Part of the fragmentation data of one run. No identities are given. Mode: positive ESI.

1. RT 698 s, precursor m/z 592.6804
pic 365.1030 / 3
pic 589.4220 / 7
pic 589.9042 / 2
pic 590.4012 / 6
pic 590.9067 / 2
pic 592.6796 / 100

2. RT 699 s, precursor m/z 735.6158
pic 373.2401 / 1
pic 409.2717 / 1
pic 431.2793 / 1
pic 453.3570 / 2
pic 496.8374 / 1
pic 607.3801 / 1
pic 732.5776 / 3
pic 733.2745 / 1
pic 733.5476 / 9
pic 735.6158 / 100

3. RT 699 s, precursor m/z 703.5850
pic 203.0524 / 6
pic 215.1534 / 1
pic 333.1898 / 1
pic 365.1009 / 1
pic 423.3421 / 2
pic 699.9837 / 3
pic 700.2085 / 2
pic 700.5175 / 3
pic 701.0538 / 2
pic 701.4170 / 2
pic 701.4891 / 2
pic 701.5497 / 6
pic 702.0258 / 2
pic 703.5873 / 100

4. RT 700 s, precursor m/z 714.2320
pic 177.1165 / 5
pic 203.0562 / 8
pic 268.2633 / 5
pic 323.2969 / 6
pic 439.2904 / 6
pic 533.8430 / 4
pic 710.4791 / 4
pic 710.6082 / 8
pic 711.2186 / 5
pic 711.4718 / 6
pic 711.6154 / 7
pic 712.0020 / 4
pic 712.6091 / 5
pic 714.2313 / 100

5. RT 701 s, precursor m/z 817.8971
pic 117.0927 / 4
pic 175.1356 / 2
pic 296.2968 / 4
pic 409.2737 / 4
pic 460.3082 / 4
pic 489.3209 / 3
pic 489.8256 / 2
pic 496.3366 / 4
pic 576.8890 / 4
pic 607.3945 / 3
pic 613.4067 / 2
pic 621.4180 / 2
pic 772.5178 / 3
pic 772.7639 / 4
pic 773.0222 / 7
pic 773.2892 / 3
pic 781.5281 / 2
pic 783.7881 / 3
pic 795.5355 / 4
pic 805.7911 / 2
pic 806.2853 / 2
pic 813.6790 / 3
pic 814.4374 / 3
pic 814.5643 / 4
pic 814.6870 / 11
pic 814.9186 / 2
pic 815.0443 / 3
pic 815.3809 / 2
pic 815.6891 / 6
pic 816.0576 / 3
pic 817.9000 / 100

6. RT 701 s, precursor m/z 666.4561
pic 166.1310 / 6
pic 203.0551 / 9
pic 365.1069 / 6
pic 380.2350 / 8
pic 409.2645 / 8
pic 438.2967 / 6
pic 447.2978 / 6
pic 467.3174 / 7
pic 481.3073 / 7
pic 526.3431 / 7
pic 612.4225 / 6
pic 663.0013 / 26
pic 663.5067 / 26
pic 664.0181 / 11
pic 664.4921 / 17
pic 666.4503 / 100

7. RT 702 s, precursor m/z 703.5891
pic 190.8993 / 1
pic 203.0532 / 2
pic 423.3499 / 1
pic 424.3501 / 1
pic 606.3857 / 1
pic 699.9614 / 1
pic 700.2245 / 2
pic 700.4631 / 2
pic 700.5212 / 2
pic 701.0264 / 2
pic 701.4181 / 1
pic 701.5480 / 3
pic 702.0186 / 1
pic 703.5874 / 100

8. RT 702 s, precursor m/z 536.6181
pic 203.0548 / 14
pic 336.8030 / 2
pic 368.4232 / 2
pic 381.8014 / 3
pic 536.6169 / 100

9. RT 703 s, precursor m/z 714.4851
pic 117.0928 / 10
pic 203.0532 / 10
pic 240.2354 / 6
pic 289.1609 / 5
pic 374.2442 / 5
pic 435.2820 / 5
pic 461.2857 / 5
pic 496.3353 / 6
pic 505.3208 / 5
pic 526.3374 / 5
pic 577.3773 / 5
pic 584.3901 / 4
pic 598.3979 / 5
pic 606.4333 / 5
pic 649.9360 / 5
pic 711.4329 / 6
pic 711.6223 / 5
pic 711.8677 / 4
pic 712.5046 / 4
pic 714.4873 / 100

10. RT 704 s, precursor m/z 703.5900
pic 203.0538 / 2
pic 365.1089 / 1
pic 423.3473 / 3
pic 424.3509 / 1
pic 440.9789 / 1
pic 574.8846 / 1
pic 688.7109 / 1
pic 699.9725 / 1
pic 700.4866 / 1
pic 700.5211 / 1
pic 701.0355 / 2
pic 701.1858 / 1
pic 701.5449 / 3
pic 702.0161 / 1
pic 703.5892 / 100

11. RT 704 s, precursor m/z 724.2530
pic 117.0927 / 16
pic 233.1808 / 15
pic 382.2065 / 15
pic 409.2727 / 16
pic 410.2611 / 15
pic 438.2882 / 16
pic 494.6560 / 16
pic 576.8902 / 20
pic 679.4532 / 16
pic 685.4387 / 38
pic 686.4483 / 29
pic 688.9709 / 14
pic 720.5438 / 30
pic 721.0264 / 18
pic 721.4815 / 25
pic 721.5482 / 19
pic 721.7315 / 14
pic 722.5504 / 75
pic 722.6949 / 21
pic 724.2537 / 100

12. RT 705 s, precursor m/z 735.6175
pic 393.2349 / 2
pic 402.2540 / 3
pic 409.7743 / 3
pic 438.2855 / 3
pic 447.2934 / 3
pic 453.3554 / 3
pic 496.3286 / 4
pic 525.3525 / 3
pic 554.3739 / 3
pic 612.4198 / 2
pic 612.9241 / 2
pic 732.5026 / 4
pic 732.5681 / 14
pic 732.8694 / 2
pic 733.0374 / 5
pic 733.2961 / 2
pic 733.4047 / 3
pic 733.5507 / 41
pic 733.6897 / 4
pic 733.8661 / 3
pic 734.0444 / 2
pic 735.6189 / 100

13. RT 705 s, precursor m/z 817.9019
pic 175.1295 / 3
pic 380.7522 / 2
pic 409.2746 / 3
pic 431.2844 / 3
pic 460.3028 / 5
pic 467.3116 / 4
pic 489.3211 / 4
pic 489.8260 / 2
pic 496.3409 / 3
pic 518.3464 / 2
pic 525.3507 / 3
pic 576.3953 / 2
pic 583.8980 / 3
pic 584.3984 / 3
pic 641.4370 / 3
pic 641.9376 / 2
pic 772.5217 / 4
pic 772.7752 / 3
pic 773.0182 / 5
pic 773.2925 / 3
pic 783.7773 / 2
pic 784.0500 / 2
pic 805.5384 / 2
pic 813.6880 / 3
pic 814.3981 / 3
pic 814.5386 / 2
pic 814.5811 / 4
pic 814.6887 / 9
pic 814.9542 / 3
pic 815.0698 / 3
pic 815.5822 / 2
pic 815.6940 / 4
pic 817.9008 / 100

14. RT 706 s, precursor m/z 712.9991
pic 240.2351 / 75
pic 268.2653 / 70
pic 323.2954 / 55
pic 417.2682 / 60
pic 421.2690 / 62
pic 496.3332 / 58
pic 540.3639 / 62
pic 553.3463 / 57
pic 583.9035 / 64
pic 598.4145 / 55
pic 634.4373 / 55
pic 649.4283 / 58
pic 677.4582 / 56
pic 709.4731 / 85
pic 709.5269 / 72
pic 709.6001 / 70
pic 709.7419 / 100
pic 710.4869 / 77
pic 711.0631 / 56
pic 711.3593 / 77
pic 711.4336 / 93

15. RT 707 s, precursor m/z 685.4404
pic 666.7064 / 1
pic 666.9525 / 1
pic 682.0078 / 2
pic 682.5060 / 1
pic 683.4585 / 1
pic 685.4409 / 100

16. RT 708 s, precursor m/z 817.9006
pic 157.1251 / 2
pic 373.2452 / 3
pic 402.2638 / 2
pic 431.7767 / 2
pic 438.2932 / 2
pic 438.7924 / 3
pic 460.3030 / 2
pic 467.8237 / 2
pic 489.3197 / 3
pic 489.8281 / 3
pic 496.3152 / 2
pic 518.3435 / 2
pic 525.3636 / 2
pic 547.8718 / 2
pic 554.3761 / 3
pic 576.3890 / 3
pic 583.8908 / 2
pic 665.4403 / 2
pic 685.4435 / 4
pic 772.0335 / 2
pic 772.5352 / 4
pic 772.7667 / 4
pic 773.0228 / 5
pic 773.2673 / 5
pic 783.7795 / 2
pic 814.5397 / 3
pic 814.6859 / 11
pic 814.9194 / 2
pic 815.0452 / 2
pic 815.4387 / 2
pic 815.5368 / 2
pic 815.5773 / 4
pic 815.6840 / 5
pic 817.8986 / 100

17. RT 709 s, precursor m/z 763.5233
pic 101.0721 / 100
pic 102.0756 / 10
pic 240.2334 / 6
pic 725.2375 / 5
pic 725.7365 / 3
pic 747.5054 / 4
pic 760.5187 / 5
pic 760.6575 / 4
pic 760.7646 / 5
pic 761.0290 / 8
pic 761.2795 / 6
pic 761.5846 / 38
pic 761.7653 / 31
pic 762.0110 / 33

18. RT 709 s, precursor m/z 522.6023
pic 135.0064 / 2
pic 519.3263 / 2
pic 520.5804 / 2
pic 522.6010 / 100

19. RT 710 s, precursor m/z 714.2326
pic 133.0902 / 3
pic 157.1275 / 3
pic 175.1341 / 3
pic 203.0553 / 3
pic 333.1927 / 3
pic 373.2390 / 3
pic 475.3041 / 3
pic 505.3269 / 6
pic 540.3310 / 3
pic 553.3387 / 4
pic 554.3739 / 3
pic 574.8912 / 5
pic 613.4178 / 3
pic 621.4154 / 5
pic 671.4587 / 3
pic 711.0372 / 3
pic 711.4308 / 3
pic 711.6164 / 4
pic 712.4715 / 4
pic 714.2343 / 100

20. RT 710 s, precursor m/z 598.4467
pic 203.0491 / 8
pic 595.3780 / 8
pic 596.3856 / 8
pic 596.4327 / 9
pic 596.9240 / 11
pic 598.4458 / 100

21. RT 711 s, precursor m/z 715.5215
pic 203.0521 / 6
pic 268.2599 / 4
pic 333.1882 / 4
pic 371.2487 / 6
pic 402.2613 / 4
pic 435.2534 / 4
pic 438.2913 / 4
pic 447.2940 / 4
pic 505.3408 / 4
pic 562.3739 / 4
pic 576.3799 / 4
pic 703.4721 / 5
pic 712.4301 / 4
pic 713.4664 / 10
pic 713.5450 / 20
pic 713.6749 / 7
pic 713.8149 / 4
pic 713.8807 / 10
pic 713.9852 / 100
pic 715.5231 / 87

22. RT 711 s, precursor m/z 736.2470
pic 268.2641 / 4
pic 351.2247 / 6
pic 409.2738 / 5
pic 438.2884 / 5
pic 467.7994 / 4
pic 495.2975 / 5
pic 496.3343 / 7
pic 497.3370 / 4
pic 525.3558 / 5
pic 554.3666 / 8
pic 583.4062 / 6
pic 612.9466 / 5
pic 669.4105 / 5
pic 732.5764 / 13
pic 733.0686 / 12
pic 733.2823 / 5
pic 733.3894 / 6
pic 733.5479 / 74
pic 733.6978 / 6
pic 733.7861 / 4
pic 733.8981 / 10
pic 734.5471 / 28
pic 736.2471 / 100

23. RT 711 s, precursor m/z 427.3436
pic 203.0535 / 4
pic 425.2923 / 2
pic 425.3596 / 2
pic 427.3424 / 100

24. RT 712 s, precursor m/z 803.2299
pic 169.1935 / 2
pic 215.1452 / 2
pic 371.2497 / 2
pic 380.7527 / 3
pic 389.2551 / 3
pic 409.2654 / 5
pic 438.2913 / 2
pic 447.3038 / 3
pic 467.3106 / 8
pic 467.8191 / 4
pic 496.3352 / 3
pic 525.3572 / 4
pic 525.8543 / 2
pic 554.3755 / 3
pic 583.3953 / 3
pic 583.9012 / 3
pic 612.4112 / 3
pic 612.9161 / 3
pic 621.4241 / 3
pic 641.4486 / 2
pic 641.9393 / 3
pic 679.4785 / 2
pic 761.7675 / 5
pic 762.0157 / 6
pic 783.3062 / 2
pic 783.5198 / 3
pic 783.7568 / 3
pic 784.0353 / 3
pic 799.9226 / 2
pic 803.2251 / 100

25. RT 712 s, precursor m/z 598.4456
pic 595.3997 / 6
pic 595.6901 / 6
pic 598.4467 / 100

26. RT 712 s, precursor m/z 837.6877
pic 133.0857 / 1
pic 794.7860 / 2
pic 795.0347 / 1
pic 795.2740 / 1
pic 795.5413 / 1
pic 817.9079 / 2
pic 818.2305 / 2
pic 819.5630 / 1
pic 833.6449 / 1
pic 834.6511 / 2
pic 834.9797 / 1
pic 835.4225 / 1
pic 835.4578 / 1
pic 835.6177 / 9
pic 837.6860 / 100

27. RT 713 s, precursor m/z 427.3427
pic 203.0535 / 1
pic 424.4468 / 1
pic 424.5004 / 1
pic 427.3434 / 100

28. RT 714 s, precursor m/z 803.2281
pic 186.1292 / 2
pic 380.2550 / 4
pic 389.2550 / 2
pic 409.2721 / 3
pic 438.2927 / 5
pic 447.2973 / 2
pic 467.3123 / 5
pic 467.8112 / 3
pic 496.2892 / 2
pic 496.3373 / 4
pic 496.8303 / 3
pic 525.3462 / 4
pic 554.3783 / 4
pic 583.9023 / 2
pic 612.4183 / 2
pic 612.9140 / 2
pic 641.4415 / 2
pic 670.9633 / 2
pic 728.4935 / 2
pic 737.5139 / 3
pic 761.7641 / 2
pic 762.0242 / 5
pic 771.5189 / 2
pic 772.7562 / 2
pic 783.7703 / 3
pic 784.0370 / 2
pic 784.2687 / 2
pic 784.5369 / 2
pic 795.5479 / 2
pic 800.8850 / 2
pic 801.5799 / 2
pic 803.2265 / 100

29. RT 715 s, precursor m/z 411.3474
pic 410.4715 / 9
pic 411.3468 / 100
pic 411.4799 / 3

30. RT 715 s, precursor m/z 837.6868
pic 240.2330 / 1
pic 461.2939 / 1
pic 794.7927 / 1
pic 795.2975 / 1
pic 817.5497 / 1
pic 817.8976 / 1
pic 817.9655 / 1
pic 818.2261 / 2
pic 833.6390 / 1
pic 834.6444 / 3
pic 835.4477 / 1
pic 835.6230 / 9
pic 835.9460 / 2
pic 837.6870 / 100

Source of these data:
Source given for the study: food metagenome
MS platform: maXis
Preparation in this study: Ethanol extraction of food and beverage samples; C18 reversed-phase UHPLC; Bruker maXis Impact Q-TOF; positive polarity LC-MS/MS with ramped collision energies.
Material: food and beverage
Method: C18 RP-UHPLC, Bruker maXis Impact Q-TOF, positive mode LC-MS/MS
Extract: ethanol
Project: Global Foodomics dataset 3500
Accession: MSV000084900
